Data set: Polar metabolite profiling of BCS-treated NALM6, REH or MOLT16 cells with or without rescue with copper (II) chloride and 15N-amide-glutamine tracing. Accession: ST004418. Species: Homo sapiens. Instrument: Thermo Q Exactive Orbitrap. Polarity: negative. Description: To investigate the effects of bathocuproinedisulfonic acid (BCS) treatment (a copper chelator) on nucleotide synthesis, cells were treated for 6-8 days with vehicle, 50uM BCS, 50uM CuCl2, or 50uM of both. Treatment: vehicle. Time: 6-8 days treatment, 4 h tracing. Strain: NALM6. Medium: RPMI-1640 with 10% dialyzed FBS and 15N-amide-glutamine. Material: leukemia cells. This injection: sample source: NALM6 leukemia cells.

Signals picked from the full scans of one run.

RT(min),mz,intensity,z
9.44,390.049,6.1e5,-
9.44,245.031,4.9e5,-
9.44,346.046,4.8e5,-
9.44,275.013,4.6e5,-
9.44,242.177,4.0e5,-
9.44,304.061,3.3e5,-
9.44,549.059,3.3e5,-
9.44,334.047,3.1e5,-
9.44,232.984,3.1e5,-
9.44,277.944,3.1e5,-
9.44,408.060,3.0e5,-
9.44,362.052,2.7e5,-
9.44,357.028,2.4e5,-
9.44,551.072,2.2e5,-
9.44,335.062,2.0e5,-
9.44,419.010,2.0e5,-
9.44,318.050,1.7e5,-
9.44,394.052,1.7e5,-
9.44,449.076,1.7e5,-
9.44,436.025,1.6e5,-
9.44,459.089,1.4e5,-
9.46,112.990,2.4e6,-
9.46,98.025,4.1e5,-
9.46,109.042,3.2e5,-
9.46,350.050,3.0e5,-
9.46,83.025,2.6e5,-
9.49,136.042,4.0e5,-
9.49,291.072,2.5e5,1
9.51,105.020,1.9e6,-
9.51,190.037,1.3e6,-
9.51,88.988,7.9e5,-
9.51,76.970,4.3e5,-
9.51,165.021,3.5e5,-
9.51,139.005,2.7e5,-
9.51,162.042,2.7e5,-
9.51,233.031,1.6e5,-
9.54,161.047,4.9e5,-
9.56,396.960,8.9e5,1
9.56,489.069,3.9e5,-
9.56,426.937,2.1e5,-
9.56,374.041,2.6e6,-
9.56,305.052,1.9e6,-
9.56,306.986,1.8e6,1
9.56,406.008,1.7e6,1
9.56,201.022,1.3e6,-
9.56,175.044,1.3e6,-
9.56,229.977,1.1e6,-
9.56,124.009,1.1e6,-
9.56,175.051,1.0e6,-
9.56,247.046,8.7e5,1
9.56,349.042,7.5e5,-
9.56,391.032,7.4e5,-
9.56,317.032,6.7e5,-
9.56,278.999,6.5e5,-
9.56,339.057,6.1e5,-
9.56,461.074,6.1e5,1
9.56,170.011,5.0e5,-
9.56,361.022,4.6e5,-
9.56,337.041,3.8e5,-
9.56,183.014,3.7e5,-
9.56,169.016,3.5e5,-
9.56,392.052,3.1e5,-
9.56,126.021,2.6e5,-
9.56,316.036,2.5e5,-
9.56,275.014,2.3e5,-
9.56,293.051,1.8e5,-
9.56,396.971,1.8e5,-
9.56,309.046,1.8e5,-
9.56,389.034,1.8e5,-
9.56,278.002,1.7e5,-
9.56,355.052,1.7e5,-
9.56,505.065,1.6e5,-
9.56,333.026,1.6e5,-
9.56,381.981,1.5e5,-
9.56,231.052,1.5e5,-
9.56,277.943,1.5e5,-
9.56,394.063,1.4e5,-
9.56,572.000,1.4e5,-
9.56,387.068,1.3e5,-
9.56,238.979,1.3e5,-
9.56,468.099,1.3e5,-
9.59,119.037,1.3e6,-
9.59,163.026,1.2e6,-
9.59,321.047,7.8e5,1
9.59,161.011,6.8e5,-
9.59,292.068,4.3e5,-
9.59,73.030,3.4e5,-
9.59,136.035,3.1e5,-
9.59,128.000,2.6e5,-
9.59,394.052,2.2e5,1
9.59,287.041,2.2e5,-
9.59,391.070,1.7e5,-
9.59,256.237,1.7e5,-
9.59,251.042,1.7e5,-
9.59,690.173,1.6e5,1
9.59,295.068,1.5e5,-
9.59,391.089,1.4e5,-
9.61,147.045,2.0e6,-
9.61,102.057,2.0e6,-
9.61,74.025,1.8e6,-
9.61,152.061,1.3e6,-
9.61,80.965,1.2e6,-
9.61,104.036,1.1e6,-
9.61,88.004,5.8e5,-
9.61,121.031,5.3e5,-
9.61,100.041,4.8e5,-
9.61,98.967,2.4e5,-
9.61,86.025,2.3e5,-
9.61,208.047,2.2e5,-
9.61,95.980,1.8e5,-
9.61,350.976,1.6e5,-
9.64,329.113,1.3e6,-
9.64,893.222,1.2e6,-
9.64,358.091,8.4e5,1
9.64,550.119,7.0e5,-
9.64,505.145,6.7e5,1
9.64,409.099,6.4e5,-
9.64,390.081,5.8e5,-
9.64,242.081,3.5e5,-
9.64,315.081,3.4e5,-
9.64,226.019,2.8e5,-
9.64,688.212,2.7e5,-
9.64,322.078,2.7e5,-
9.64,228.065,2.3e5,-
9.64,144.032,2.1e5,-
9.64,338.073,1.5e5,-
9.64,507.080,1.3e5,-
9.64,232.047,1.3e5,-
9.66,81.046,2.5e5,-
9.69,146.052,7.7e5,-
9.69,78.959,6.6e5,-
9.69,280.036,2.8e5,-
9.69,152.037,2.8e5,-
9.69,374.086,2.3e5,-
9.69,405.068,1.8e5,-
9.69,568.130,1.7e5,-
9.69,330.116,1.4e5,-
9.69,351.094,1.4e5,-
9.70,323.062,1.1e6,1
9.70,396.998,8.6e5,1
9.70,573.031,4.1e5,-
9.70,319.079,1.5e5,-
9.71,168.045,1.6e6,-
9.71,309.019,1.3e6,1
9.71,168.029,9.2e5,-
9.71,152.013,6.4e5,-
9.71,122.987,5.2e5,-
9.71,146.000,5.1e5,-
9.71,157.125,4.2e5,-
9.71,278.999,4.0e5,-
9.71,185.970,2.5e5,-
9.71,134.049,2.3e5,-
9.71,169.016,2.3e5,-
9.71,262.018,2.1e5,-
9.71,122.026,2.0e5,-
9.71,123.010,1.3e5,-
9.73,364.991,2.5e6,1
9.73,426.938,2.2e6,-
9.73,152.990,2.2e6,-
9.73,335.043,2.2e6,1
9.73,347.043,2.1e6,1
9.73,276.988,2.0e6,-
9.73,363.038,2.0e6,1
9.73,393.049,1.8e6,-
9.73,406.009,1.4e6,-
9.73,138.003,1.4e6,-
9.73,255.234,1.4e6,1
9.73,181.993,1.2e6,-
9.73,381.049,1.1e6,-
9.73,349.059,1.1e6,1
9.73,260.994,1.1e6,-
9.73,245.972,1.0e6,-
9.73,391.033,9.5e5,-
9.73,253.003,9.4e5,-
9.73,352.061,9.2e5,-
9.73,380.065,9.1e5,-
9.73,319.048,8.6e5,1
9.73,273.977,8.5e5,-
9.73,344.060,8.5e5,-
9.73,408.060,8.4e5,1
9.73,122.993,8.3e5,-
9.73,234.992,8.2e5,-
9.73,275.980,8.0e5,-
9.73,274.000,7.9e5,-
9.73,374.054,7.9e5,-
9.73,272.089,7.9e5,-
9.73,392.065,7.8e5,1
9.73,283.265,7.7e5,1
9.73,303.975,7.5e5,-
9.73,409.044,7.4e5,1
9.73,110.993,7.4e5,-
9.73,334.047,6.4e5,-
9.73,339.057,6.3e5,-
9.73,346.047,6.1e5,-
9.73,332.063,5.8e5,-
9.73,365.053,5.5e5,-
9.73,427.055,5.4e5,-
9.73,300.039,5.3e5,-
9.73,390.049,5.0e5,1
9.73,380.986,5.0e5,-
